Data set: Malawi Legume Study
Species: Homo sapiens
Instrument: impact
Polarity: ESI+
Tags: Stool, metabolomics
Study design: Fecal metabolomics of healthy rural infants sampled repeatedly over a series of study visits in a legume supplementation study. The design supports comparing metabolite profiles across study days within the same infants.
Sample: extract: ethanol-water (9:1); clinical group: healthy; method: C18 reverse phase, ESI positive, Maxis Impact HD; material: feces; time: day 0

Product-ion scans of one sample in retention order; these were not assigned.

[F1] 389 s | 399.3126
399.308=999  397.314=118  381.315=73  373.707=85  373.233=52  355.221=91  348.240=70  347.114=121  342.269=94  341.262=161  339.254=49  327.057=49  307.071=55  296.299=49  283.268=61  266.150=97  251.084=76  243.105=70  237.951=100  223.090=97  192.888=76  190.044=79  178.968=64  163.146=52  144.086=61  137.122=109  133.971=76  105.070=97  85.027=762

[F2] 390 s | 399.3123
387.017=154  385.242=81  382.324=135  381.318=116  380.261=81  373.228=239  370.234=100  363.301=85  355.220=89  341.271=201  294.910=112  262.263=143  240.243=69  235.132=85  234.224=81  227.024=100  223.228=66  211.975=77  195.994=81  144.100=185  105.064=62  85.029=999  81.072=100  80.949=120

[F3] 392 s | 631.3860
631.381=999  629.422=105  611.360=69  603.074=72  578.341=69  574.379=72  569.260=85  544.342=233  513.205=69  507.992=82  475.172=95  456.334=75  455.349=341  434.867=72  426.072=105  416.417=69  377.190=105  375.274=79  351.281=118  345.148=72  345.072=151  321.244=177  317.054=82  299.137=72  287.051=141  267.092=85  226.947=79  224.099=72  199.020=75  188.093=128  155.005=95  147.118=92  136.072=102  122.059=82  116.104=111  79.053=69

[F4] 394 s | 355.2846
355.281=999  353.304=31  353.268=85  353.208=30  336.174=39  331.295=113  314.294=87  292.292=50  265.057=52  239.967=44  229.162=33  214.132=54  197.988=31  195.110=44  185.081=41  141.165=30  122.058=31  121.099=46  121.070=37  110.074=56  109.103=54  95.018=54  90.978=67

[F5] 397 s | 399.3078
399.312=999  397.748=14  397.193=29  391.755=15  388.287=22  383.191=22  381.076=17  367.453=14  363.333=20  341.262=36  339.243=16  331.956=22  318.215=30  317.202=18  310.166=20  296.292=22  239.228=23  227.097=27  226.051=17  221.235=27  215.021=16  187.150=23  168.987=14  165.171=17  137.057=43  85.026=61  80.956=37

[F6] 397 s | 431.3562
431.354=574  429.385=44  429.284=43  429.188=44  417.271=43  413.342=39  393.233=43  355.216=39  337.212=166  335.194=52  329.195=37  319.204=39  313.272=57  306.826=41  295.043=48  275.281=46  256.132=37  219.136=63  218.134=61  205.126=80  205.100=44  203.109=102  191.098=72  185.104=67  177.091=43  175.117=44  165.092=37  163.068=65  153.094=59  152.080=111  152.036=37  151.076=999  133.967=37  111.079=41  109.096=41  83.086=54

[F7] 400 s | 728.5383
552.404=36  551.901=62  551.399=103  378.271=155  377.267=999  375.263=49  374.761=165  374.259=358  337.208=74  319.198=21  243.144=74  206.127=29  149.013=20

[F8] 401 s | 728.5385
552.407=31  551.903=58  551.399=87  378.269=126  377.267=999  376.257=20  375.259=63  374.760=102  374.260=331  337.206=52  319.199=22  243.145=35  206.126=23  149.014=21

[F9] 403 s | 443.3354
443.338=999  441.406=23  441.374=12  441.209=23  441.134=17  409.211=23  393.736=11  379.274=11  378.269=13  378.188=11  377.266=121  361.144=15  338.226=16  335.164=11  334.186=14  321.201=10  300.226=15  265.158=14  248.034=17  240.152=19  239.141=13  211.015=14  206.036=14  197.101=21  184.018=16  182.953=12  177.112=15  175.115=17  165.089=13  160.125=11  153.979=12  150.023=17  146.969=14  137.071=15  112.121=18  90.976=14

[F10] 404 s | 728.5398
552.404=44  551.902=99  551.400=120  378.271=165  377.268=999  374.761=121  374.260=282  337.207=70

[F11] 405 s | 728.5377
551.901=55  551.395=65  379.264=21  378.271=157  377.268=999  375.264=34  374.764=70  374.260=160  337.205=28

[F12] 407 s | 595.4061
592.500=22  358.201=23  336.190=175  335.191=999  318.179=98  317.181=597

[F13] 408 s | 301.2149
301.217=999  284.245=38  259.077=53  254.128=65  244.987=49  241.153=67  215.073=47  213.129=47  159.079=53  149.139=65  125.101=45  123.115=71  110.061=38  84.082=56

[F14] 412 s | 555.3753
555.377=999  553.698=343  553.413=181  553.367=552  552.272=228  543.883=219  534.267=181  532.144=257  531.635=247  516.319=314  508.321=162  504.325=181  502.051=238  499.289=276  495.043=409  465.707=190  462.290=228  429.286=190  420.163=200  387.110=209  379.233=200  369.004=190  331.192=266  299.131=181  298.321=247  293.802=228  277.218=247  263.234=247  253.192=219  223.170=209  199.092=162  192.962=219  149.024=257  104.108=295

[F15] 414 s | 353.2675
353.270=999  351.269=58  351.173=87  350.755=53  349.320=124  336.218=44  332.308=140  331.308=110  331.225=53  317.306=60  313.300=69  313.183=44  309.169=48  306.676=44  293.262=46  285.113=58  271.222=60  270.281=58  263.237=99  251.278=48  245.227=46  220.077=46  205.055=69  191.185=41  184.073=90  165.090=48  164.930=48  159.117=67  158.967=48  157.162=97  153.004=44  132.044=71  122.034=69  103.027=64  99.116=55  95.013=41

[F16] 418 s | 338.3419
338.339=999  329.203=279  324.045=154  323.103=259  322.318=163  317.020=269  315.954=154  311.199=173  293.187=240  280.229=163  279.159=163  221.069=154  191.027=183  184.070=240  174.991=173  165.048=356  138.904=192  135.117=183  125.135=356  97.100=173  85.100=298

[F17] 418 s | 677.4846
677.482=999  661.341=40  647.516=57  636.990=45  617.276=55  595.031=64  585.455=45  578.225=53  539.510=40  538.519=379  538.340=51  536.541=109  520.544=51  520.513=47  500.253=55  488.173=51  455.302=47  431.315=43  424.296=40  365.142=40  353.267=87  347.192=57  332.056=51  326.308=68  323.182=89  321.246=62  308.302=132  300.108=62  295.144=43  293.146=57  268.933=38  264.283=45  251.072=62  185.077=72  142.948=51  90.011=53

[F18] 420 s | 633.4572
633.457=999  631.369=32  631.228=31  630.394=82  626.171=42  616.512=36  613.562=47  588.973=27  571.636=34  566.270=42  542.267=36  518.271=39  508.266=34  494.493=36  474.776=37  470.255=36  455.326=31  445.256=36  428.747=42  427.152=31  383.327=36  342.249=31  334.910=40  277.139=37  277.010=57  254.078=32  219.137=45  206.103=66  205.111=36  199.113=39  191.141=29  188.041=40  180.956=27  176.104=32  169.112=39  133.106=52

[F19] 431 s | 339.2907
339.292=630  337.270=61  337.193=107  337.160=86  337.107=999  337.029=63  323.197=42  320.192=49  301.161=40  286.008=44  284.166=61  281.830=65  279.235=58  265.252=61  265.236=49  260.119=44  254.083=75  246.310=44  241.052=65  229.009=47  227.044=63  226.151=51  221.209=42  217.197=44  215.878=44  201.003=51  191.008=61  185.012=56  178.996=51  161.006=68  149.008=51  131.009=75  125.134=44  123.114=42  116.985=68  97.097=93

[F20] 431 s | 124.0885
124.087=999  107.057=39

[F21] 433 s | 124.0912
124.088=999  116.973=27  83.061=66  80.051=36

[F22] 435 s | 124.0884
124.087=999  107.065=25  83.090=26

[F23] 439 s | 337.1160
335.254=500  309.131=749  300.097=555  299.144=527  236.085=527  220.845=721  203.024=638  189.003=611  187.097=611  150.100=999  125.004=833

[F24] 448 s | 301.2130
301.213=999  299.355=40  283.217=37  276.261=84  258.252=482  258.205=32  257.242=29  242.255=60  241.249=31  240.246=99  240.192=39  231.232=37  221.225=48  217.886=28  216.117=40  207.109=53  191.167=29  182.159=29  146.134=53  103.077=37  82.068=37

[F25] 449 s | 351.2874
351.289=999  349.168=50  331.274=77  313.888=48  309.286=36  304.255=125  295.194=46  292.261=57  292.163=41  267.120=41  264.271=43  253.288=68  246.884=36  243.975=55  209.083=112  208.089=55  188.945=55  187.027=68  185.009=36  184.072=41  173.094=39  150.049=46

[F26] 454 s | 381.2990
381.300=999  379.296=14  358.199=24  357.193=158  357.159=32  340.186=25  340.160=17  339.181=31  338.344=83  333.304=28  319.253=20  303.303=17  291.146=16  280.115=15  273.100=14  267.094=16  241.080=18  227.044=15  216.091=13  201.005=32  199.034=36  195.068=14  190.004=14  189.007=39  188.012=15  187.005=16  185.016=18  174.988=20  169.050=17  158.993=13  157.018=13  156.140=16  151.005=20  139.997=14  88.022=14  85.108=22

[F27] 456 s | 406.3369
379.156=389  360.325=999  339.219=728  316.920=525  264.277=406  262.884=423  249.109=389  239.062=356  232.112=423  226.071=406  213.061=406  184.075=813  133.099=457  126.105=339  80.948=440

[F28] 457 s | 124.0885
124.088=999  116.974=14  83.062=20  80.033=22

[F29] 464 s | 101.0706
101.073=999  83.085=53

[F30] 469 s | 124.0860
124.087=999  83.060=17

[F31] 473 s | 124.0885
124.088=999  102.939=25  83.061=34

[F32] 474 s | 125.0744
116.975=512  109.034=999  102.950=439  101.946=706  83.056=390

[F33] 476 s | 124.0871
124.087=999  115.964=19

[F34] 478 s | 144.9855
144.983=164  123.972=116  122.965=45  121.966=999

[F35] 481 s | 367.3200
367.320=999  365.305=135  365.236=35  365.148=88  363.241=41  324.285=35  320.866=43  303.298=49  292.320=57  281.130=39  267.164=43  242.984=49  240.979=65  184.073=41  137.131=53  131.044=41  129.071=76  125.027=68  123.045=88  97.100=41  85.019=43

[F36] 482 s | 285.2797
285.283=999  265.233=86  215.197=65  202.188=89  187.170=86  183.973=55  177.109=79  167.131=65  153.050=55  151.048=96  149.134=103  145.123=89  143.114=110  141.132=96  139.001=55  134.047=86  125.097=113  121.100=76  117.082=58  111.081=96  102.064=72  101.063=144  97.100=192  89.060=130  85.102=148  80.947=72  76.039=58

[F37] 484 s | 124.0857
124.087=999  116.972=9  102.956=9  93.870=19  83.062=9

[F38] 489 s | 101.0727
101.072=999  98.007=40  79.996=46

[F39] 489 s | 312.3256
312.324=999  310.130=47  310.082=61  301.052=71  290.065=42  271.285=45  270.279=132  270.066=61  267.915=61  256.264=47  255.228=50  243.945=45  242.848=84  193.085=66  184.894=74  170.014=66  149.077=76  133.970=50

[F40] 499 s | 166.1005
166.098=999  164.119=44  149.072=80  148.088=122  125.088=141  124.086=706  121.056=83  84.043=58  82.957=119  80.948=97  78.896=44
